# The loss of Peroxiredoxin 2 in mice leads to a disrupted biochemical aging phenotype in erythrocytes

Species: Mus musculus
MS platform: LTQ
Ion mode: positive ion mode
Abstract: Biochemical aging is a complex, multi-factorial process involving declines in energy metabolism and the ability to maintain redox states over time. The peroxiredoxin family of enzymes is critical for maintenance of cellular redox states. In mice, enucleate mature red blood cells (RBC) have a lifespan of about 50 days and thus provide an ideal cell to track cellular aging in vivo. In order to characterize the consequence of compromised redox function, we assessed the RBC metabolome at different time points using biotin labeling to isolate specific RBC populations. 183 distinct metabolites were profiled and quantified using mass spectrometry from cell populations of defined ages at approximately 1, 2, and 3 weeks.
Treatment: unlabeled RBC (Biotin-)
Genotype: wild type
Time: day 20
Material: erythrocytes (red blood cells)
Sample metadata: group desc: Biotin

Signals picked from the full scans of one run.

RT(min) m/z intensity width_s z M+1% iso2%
1.86 347.0 6.4e5 2 1 23 3
1.86 173.2 1.2e6 2 - - -
1.86 172.3 1.1e5 2 - - -
1.86 346.0 6.5e4 3 - - -
1.87 247.1 1.0e5 2 1 15 -
1.88 166.1 2.0e5 2 - - -
1.90 100.1 6.4e4 2 - - -
1.96 212.0 1.2e5 11 - - -
1.97 195.2 7.1e4 32 - - -
1.98 226.0 1.3e5 2 1 20 -
1.98 231.1 7.2e4 2 - - -
1.99 195.9 1.1e5 66 - - -
2.03 124.1 6.3e4 46 - - -
2.04 220.1 1.5e5 2 1 13 8
2.21 210.1 1.6e7 2 1 13 2
2.21 419.0 1.0e6 2 1 24 5
2.22 209.3 1.5e6 2 - - -
2.22 418.3 3.4e5 2 - - -
2.24 298.1 1.2e5 2 1 19 9
2.24 205.1 6.8e4 2 - - -
2.26 131.2 8.5e4 9 - - -
2.26 316.2 7.3e4 2 1 17 -
2.27 270.0 1.4e5 2 1 15 -
2.29 130.2 8.4e5 8 - - -
2.29 240.1 6.7e4 4 - - -
2.49 114.1 2.7e5 2 1 11 -
2.50 314.1 1.2e5 2 1 20 6
2.57 198.1 6.6e4 11 - - -
2.58 197.0 1.4e5 2 - - -
2.59 261.1 6.8e4 2 1 17 -
2.60 169.1 5.4e5 2 - - -
2.60 170.1 1.3e5 2 - - -
2.60 191.1 1.1e5 2 - - -
2.61 168.2 1.1e5 2 - - -
2.62 201.9 1.9e6 2 1 9 -
2.62 457.1 1.1e5 3 1 30 17
2.62 385.9 9.5e4 2 1 33 6
2.62 622.9 6.5e4 2 1 15 -
2.63 185.1 9.8e6 2 1 10 1
2.63 368.8 1.9e6 2 1 22 3
2.63 368.1 6.4e5 2 - - -
2.63 207.1 5.7e5 2 1 12 -
2.63 390.9 4.8e5 2 1 20 5
2.63 385.5 1.6e5 2 - - -
2.63 605.9 8.9e4 2 1 58 -
2.63 390.2 8.9e4 3 - - -
2.63 384.4 6.4e4 2 - - -
2.68 195.9 1.0e5 6 - - -
2.68 344.1 6.8e4 2 1 22 -
2.70 358.1 1.0e5 2 1 22 5
2.74 400.7 4.5e5 2 1 14 20
2.74 398.1 1.0e5 3 - - -
2.74 593.7 9.7e4 2 - - -
2.74 200.1 4.6e7 2 1 11 -
2.74 202.0 1.4e7 2 1 10 1
2.74 398.7 7.7e5 2 1 26 -
2.74 594.8 7.0e4 2 - - -
2.84 388.2 8.2e4 2 1 15 -
2.86 402.2 1.2e5 2 1 23 6
2.95 244.0 1.0e7 2 1 14 -
2.95 246.0 9.1e6 2 1 10 1
2.95 488.6 1.5e5 2 1 36 -
2.95 486.6 7.5e4 2 - - -
2.99 197.1 1.1e5 2 - - -
2.99 432.2 7.4e4 2 1 24 6
3.00 195.9 1.3e5 35 - - -
3.00 446.2 8.5e4 2 1 19 7
3.07 124.1 7.2e4 25 - - -
3.10 299.1 7.7e5 2 1 16 11
3.12 476.2 6.3e4 2 1 22 9
3.13 490.2 7.4e4 2 1 23 -
3.17 234.0 5.9e6 2 1 10 1
3.17 454.8 6.5e5 2 1 22 4
3.17 239.1 5.0e5 2 1 11 4
3.17 449.6 1.7e5 2 1 16 -
3.17 275.9 7.2e4 2 1 21 -
3.18 217.1 2.0e6 2 1 11 2
3.25 442.1 7.3e4 2 1 37 20
3.26 327.1 3.1e5 2 1 18 13
3.28 124.1 6.3e4 21 - - -
3.40 152.1 2.2e5 3 - - -
3.40 173.0 8.8e4 12 - - -
3.41 151.1 1.0e6 2 - - -
3.47 195.1 6.4e4 35 - - -
3.55 199.0 3.6e6 2 1 17 2
3.55 182.1 1.4e6 2 1 17 2
3.55 204.1 5.6e5 2 1 19 -
3.55 136.2 1.9e5 4 1 18 -
3.55 445.9 1.4e5 2 - - -
3.55 383.9 9.5e4 2 1 31 -
3.55 446.9 8.9e4 3 1 48 -
3.55 580.1 8.2e4 2 - - -
3.55 360.8 7.6e4 2 - - -
3.55 423.2 7.4e4 2 - - -
3.55 315.0 7.0e4 3 - - -
3.56 198.0 1.4e7 2 - - -
3.56 181.2 5.5e6 2 - - -
3.56 203.1 1.8e6 2 - - -
3.56 180.2 8.0e5 2 - - -
3.56 135.1 7.4e5 4 - - -
3.56 382.9 1.4e5 2 - - -
3.56 579.0 1.1e5 2 - - -
3.56 377.8 9.9e4 2 - - -
3.56 179.2 9.7e4 2 - - -
3.56 240.0 7.9e4 3 - - -
3.56 377.2 6.9e4 3 - - -
3.56 378.6 6.9e4 3 1 41 -
3.56 425.2 6.6e4 2 - - -
3.56 444.9 7.6e4 3 - - -
3.56 417.3 7.1e4 4 - - -
3.57 202.2 2.2e5 2 - - -
3.63 173.0 1.1e5 85 - - -
3.75 124.1 6.2e4 74 - - -
3.77 315.9 1.2e5 2 1 20 7
3.79 150.1 1.4e5 5 - - -
3.80 101.2 6.5e4 2 - - -
3.91 361.1 9.5e4 2 1 25 10
3.92 206.1 8.3e4 2 - - -
3.93 149.0 7.0e4 82 - - -
3.94 288.2 1.9e6 2 1 17 2
4.18 212.0 1.7e6 2 1 26 4
4.18 195.2 3.1e5 2 - - -
4.18 196.0 1.5e5 7 - - -
4.18 217.1 1.3e5 2 1 26 -
4.18 254.0 7.6e4 2 - - -
4.21 278.2 1.1e7 2 1 21 2
4.21 590.9 9.8e4 2 1 53 16
4.27 666.2 2.0e5 2 1 38 15
4.53 394.3 1.2e5 3 - - -
4.58 226.0 1.1e6 2 1 27 5
4.58 209.1 1.8e5 2 - - -
4.58 231.1 1.1e5 2 - - -
4.58 268.0 8.0e4 2 - - -
4.58 210.1 6.7e4 2 - - -
4.59 316.3 2.6e5 2 1 24 5
4.59 389.0 1.6e5 2 - - -
4.60 514.1 7.2e5 2 1 27 10
4.60 390.0 1.9e5 2 - - -
4.60 391.0 9.8e4 2 1 23 29
4.60 388.1 9.3e4 2 - - -
4.62 333.0 1.0e5 2 1 35 26
4.62 315.2 6.9e4 2 - - -
4.63 331.0 2.6e5 2 - - -
4.63 331.9 1.4e5 2 - - -
4.63 314.2 1.2e5 2 - - -
4.63 330.1 8.4e4 2 - - -
4.63 268.2 7.2e4 2 - - -
4.63 336.2 7.0e4 2 - - -
4.65 615.2 2.9e5 1 1 39 9
4.68 223.0 3.8e5 2 1 17 -
4.68 245.1 6.8e4 2 - - -
4.73 440.1 6.3e4 3 - - -
4.73 594.2 1.2e5 2 - - -
4.73 585.8 1.1e5 2 - - -
4.73 595.2 8.5e4 2 1 52 -
4.73 738.2 6.9e4 2 - - -
4.75 611.8 2.0e5 2 1 59 -
4.75 603.0 1.4e5 2 - - -
4.75 484.2 9.9e4 2 1 27 6
4.75 604.0 9.6e4 2 - - -
4.75 604.9 7.2e4 2 - - -
4.76 621.6 2.1e5 2 1 43 -
4.76 620.6 2.0e5 2 - - -
4.77 629.5 2.6e5 2 1 53 -
4.77 793.3 1.3e5 2 1 39 -
4.77 626.0 8.2e4 2 1 47 -
4.77 782.2 8.1e4 2 1 62 22
4.77 634.8 8.0e4 2 - - -
4.77 528.2 7.2e4 2 1 37 -
4.78 638.3 2.9e5 2 1 49 29
4.78 647.0 2.9e5 2 - - -
4.78 643.6 8.8e4 2 - - -
4.78 624.4 6.5e4 1 - - -
4.78 655.8 3.3e5 2 1 55 -
4.78 648.0 2.0e5 2 1 59 20
4.78 652.4 1.4e5 2 - - -
4.78 815.2 1.3e5 2 1 71 -
4.78 171.2 1.0e5 3 - - -
4.78 542.3 1.0e5 2 - - -
4.78 804.2 9.9e4 2 1 47 -
4.79 664.7 3.6e5 2 1 62 -
4.79 557.0 2.1e5 2 1 53 -
4.79 661.3 1.3e5 2 1 16 -
4.79 826.2 1.2e5 2 - - -
4.79 158.2 8.8e4 2 - - -
4.80 673.5 3.1e5 1 - - -
4.80 674.4 2.3e5 2 1 64 -
4.80 564.2 1.7e5 2 - - -
4.80 565.0 1.6e5 2 1 57 -
4.80 666.6 1.6e5 2 - - -
4.80 670.0 1.2e5 2 1 18 -
4.80 837.2 1.2e5 2 1 51 28
4.80 659.7 6.9e4 2 - - -
4.80 572.3 2.8e5 2 1 36 -
4.80 571.6 2.0e5 2 - - -
4.80 848.3 1.3e5 2 1 74 -
4.80 244.1 1.2e5 2 - - -
4.80 687.6 1.2e5 2 1 37 -
4.80 680.8 1.1e5 1 - - -
4.80 679.8 6.5e4 2 - - -
4.81 699.9 3.4e5 2 - - -
4.81 691.1 3.2e5 1 1 58 -
4.81 700.9 2.7e5 2 1 46 26
4.81 587.1 2.6e5 2 - - -
4.81 684.0 1.9e5 2 1 39 26
4.81 580.5 1.8e5 2 - - -
4.81 692.7 1.6e5 2 1 35 28
4.81 696.5 1.5e5 2 - - -
4.81 859.3 1.4e5 2 1 60 -
4.81 256.0 1.3e5 3 1 23 -
4.81 881.3 9.6e4 2 - - -
4.81 689.5 9.4e4 2 - - -
4.81 583.8 6.7e4 2 - - -
4.81 585.1 6.4e4 2 - - -
4.82 616.3 1.3e6 2 1 38 9
4.82 586.4 3.7e5 2 - - -
4.82 593.7 3.3e5 2 - - -
4.82 708.7 3.2e5 2 1 66 -
4.82 594.4 2.3e5 2 - - -
4.82 595.2 1.8e5 2 1 27 -
4.82 698.4 1.1e5 2 - - -
4.82 614.3 1.1e5 2 - - -
4.82 705.2 1.0e5 2 - - -
4.82 590.9 9.6e4 2 - - -
4.82 579.6 9.4e4 3 - - -
4.82 578.8 8.6e4 3 - - -
4.82 883.5 6.3e4 2 1 61 22
4.82 608.3 5.1e5 1 1 57 -
4.82 601.0 3.8e5 2 - - -
4.82 717.5 3.4e5 2 - - -
4.82 726.3 2.9e5 2 - - -
4.82 718.5 2.8e5 2 1 55 -
4.82 727.3 2.6e5 2 - - -
4.82 728.3 2.0e5 2 - - -
4.82 598.2 1.4e5 2 - - -
4.82 714.0 1.2e5 2 1 61 -
4.82 602.8 1.1e5 2 - - -
4.82 448.1 1.1e5 2 1 37 24
4.82 903.1 1.0e5 1 1 55 -
4.82 603.7 8.2e4 2 - - -
4.82 892.6 8.1e4 2 - - -
4.82 706.6 7.7e4 2 - - -
4.82 596.9 6.4e4 2 - - -
4.83 735.1 3.6e5 2 1 48 -
4.83 615.6 3.2e5 2 - - -
4.83 622.9 2.9e5 2 - - -
4.83 736.9 1.9e5 2 1 37 -
4.83 731.5 9.4e4 2 - - -
4.83 914.3 8.4e4 2 - - -
4.83 724.7 8.1e4 2 - - -
4.83 611.8 8.0e4 3 - - -
4.83 733.8 6.8e4 1 - - -
4.83 723.5 6.3e4 2 - - -
4.84 630.3 3.4e5 2 - - -
4.84 631.1 3.2e5 2 1 48 -
4.84 752.8 3.1e5 2 - - -
4.84 744.0 2.8e5 2 1 68 -
4.84 762.4 1.5e5 2 - - -
4.84 754.7 1.2e5 2 1 48 -
4.84 613.2 1.2e5 2 - - -
4.84 627.4 1.1e5 2 - - -
4.84 749.2 1.1e5 2 - - -
4.84 620.2 1.0e5 2 1 62 -
4.84 628.1 9.8e4 2 1 60 -
4.84 742.3 9.8e4 1 - - -
4.84 739.0 7.2e4 1 - - -
4.84 645.1 3.5e5 2 1 62 -
4.84 637.7 2.8e5 2 - - -
4.84 638.8 2.3e5 2 1 48 23
4.84 770.3 1.8e5 2 1 79 -
4.84 761.4 1.3e5 2 - - -
4.84 634.9 1.2e5 2 - - -
4.84 642.1 9.4e4 2 - - -
4.84 758.0 8.6e4 2 - - -
4.84 766.8 7.7e4 1 - - -
4.84 636.2 7.3e4 3 - - -
4.84 633.6 6.5e4 2 - - -
4.85 659.7 3.1e5 2 - - -
4.85 652.3 3.0e5 2 - - -
4.85 660.6 2.2e5 2 - - -
4.85 788.0 1.8e5 2 - - -
4.85 780.0 1.6e5 1 - - -
4.85 779.0 1.5e5 4 - - -
4.85 561.8 1.3e5 2 1 59 29
4.85 569.2 1.1e5 4 - - -
4.85 796.7 1.0e5 2 - - -
4.85 575.3 9.3e4 2 1 58 -
4.85 649.4 8.8e4 2 - - -
4.85 656.7 6.7e4 3 - - -
4.85 651.3 6.5e4 1 - - -
4.86 667.8 2.1e5 2 1 60 -
4.86 674.4 2.0e5 2 - - -
4.86 580.7 1.5e5 2 - - -
4.86 575.9 1.2e5 3 - - -
4.86 661.2 1.2e5 2 - - -
4.86 664.3 1.2e5 2 1 36 -
4.86 671.5 1.1e5 2 - - -
4.86 797.6 1.0e5 2 1 75 -
4.86 653.9 9.2e4 2 1 65 -
4.86 568.0 8.0e4 2 - - -
4.86 574.3 7.8e4 2 - - -
4.86 675.3 1.7e5 2 1 45 26
4.86 689.0 1.7e5 2 1 58 -
4.86 587.6 1.7e5 5 1 46 -
4.86 681.7 1.5e5 3 - - -
4.86 581.7 1.4e5 3 - - -
4.86 682.5 1.3e5 2 - - -
4.86 683.3 1.1e5 2 - - -
4.86 696.4 1.0e5 1 - - -
4.86 690.6 1.0e5 2 1 43 -
4.86 607.0 9.7e4 2 - - -
4.86 594.1 9.5e4 2 - - -
4.86 599.4 8.6e4 2 - - -
4.86 595.0 8.6e4 2 - - -
4.86 678.7 7.5e4 2 - - -
4.86 824.1 6.5e4 2 - - -
4.87 612.2 1.3e5 3 - - -
4.87 605.9 1.3e5 3 - - -
4.87 704.2 1.1e5 2 1 55 -
4.87 619.2 7.2e4 5 - - -
4.88 186.2 5.6e5 1 1 16 -
4.88 562.2 6.5e4 3 - - -
4.89 185.1 7.3e4 18 - - -
4.90 418.3 9.2e4 2 - - -
4.90 417.3 8.0e4 16 - - -
4.91 403.9 8.4e4 2 1 31 -
4.92 225.2 1.3e5 2 1 24 -
4.92 288.3 1.3e5 1 1 26 -
4.92 304.3 6.7e4 2 - - -
4.93 344.3 1.5e5 1 1 32 -
4.94 542.2 1.0e5 2 1 17 -
4.94 547.3 6.3e4 2 1 34 13
4.95 399.2 7.1e4 2 - - -
4.95 591.4 6.5e4 2 1 23 -
4.95 377.2 7.5e4 2 1 37 -
4.96 346.2 7.0e4 3 - - -
4.97 347.0 1.4e5 2 1 38 -
4.97 345.9 9.3e4 3 - - -
5.00 311.2 6.6e4 2 - - -
5.03 332.3 9.9e4 4 - - -
5.03 248.0 1.7e5 2 1 20 24
5.03 231.2 8.0e4 4 - - -
5.03 253.2 6.5e4 2 - - -
5.04 297.2 9.8e4 2 1 26 -
5.04 394.5 8.4e4 14 - - -
5.05 292.0 1.9e5 2 1 21 -
5.05 372.3 1.0e5 2 1 30 -
5.05 202.0 6.7e4 9 - - -
5.06 301.2 7.9e4 2 - - -
5.06 300.2 2.2e5 1 - - -
5.06 398.3 7.2e4 2 - - -
5.07 232.1 2.6e5 2 1 18 -
5.07 264.0 1.8e5 2 1 20 -
5.07 269.2 1.6e5 2 1 23 -
5.07 215.1 1.2e5 2 - - -
5.08 302.3 3.7e5 1 1 23 -
5.08 237.2 6.3e4 3 - - -
5.08 424.4 2.2e5 1 1 32 -
5.08 448.3 1.7e5 2 1 23 -
5.08 254.1 1.1e5 2 - - -
5.08 291.3 8.9e4 2 - - -
5.08 286.0 8.1e4 2 - - -
5.09 432.0 3.5e6 2 1 24 4
5.09 437.2 7.3e5 2 1 25 5
5.09 474.0 2.1e5 2 1 27 14
5.09 446.2 1.4e5 2 1 28 -
5.09 851.9 6.8e4 2 1 45 -
5.10 431.4 3.7e5 2 - - -
5.10 239.1 1.0e5 2 - - -
5.11 400.4 1.4e6 2 1 29 5
5.11 234.1 8.4e4 5 - - -
5.12 426.4 5.7e5 1 1 31 -
5.12 417.0 2.9e5 2 - - -
5.12 418.0 2.4e5 1 - - -
5.12 415.9 2.1e5 1 - - -
5.12 422.2 9.4e4 2 - - -
5.12 399.2 8.5e4 3 - - -
5.12 421.2 6.8e4 2 - - -
5.12 423.3 6.8e4 2 - - -
5.14 262.0 2.9e6 2 1 15 2
5.14 245.0 1.1e6 2 - - -
5.14 267.2 8.3e5 2 1 15 -
5.14 510.8 2.1e5 2 - - -
5.15 362.1 1.2e5 2 1 30 -
5.15 367.3 1.1e5 2 - - -
5.15 216.1 8.0e4 2 - - -
5.15 435.0 7.9e4 5 - - -
5.15 428.4 4.8e5 1 1 29 -
5.15 387.2 1.1e5 2 - - -
5.15 435.3 6.6e4 7 - - -
5.16 277.0 4.6e5 1 - - -
5.16 292.1 6.9e4 2 - - -
5.16 319.3 6.4e4 2 - - -
5.17 246.0 4.9e6 2 1 15 2
5.17 277.9 3.1e6 2 1 15 2
5.17 229.2 1.5e6 2 1 14 3
5.17 283.2 1.4e6 2 1 15 3
5.17 228.4 4.3e5 2 - - -
5.17 251.2 3.8e5 2 1 16 -
5.17 260.0 1.0e5 2 - - -
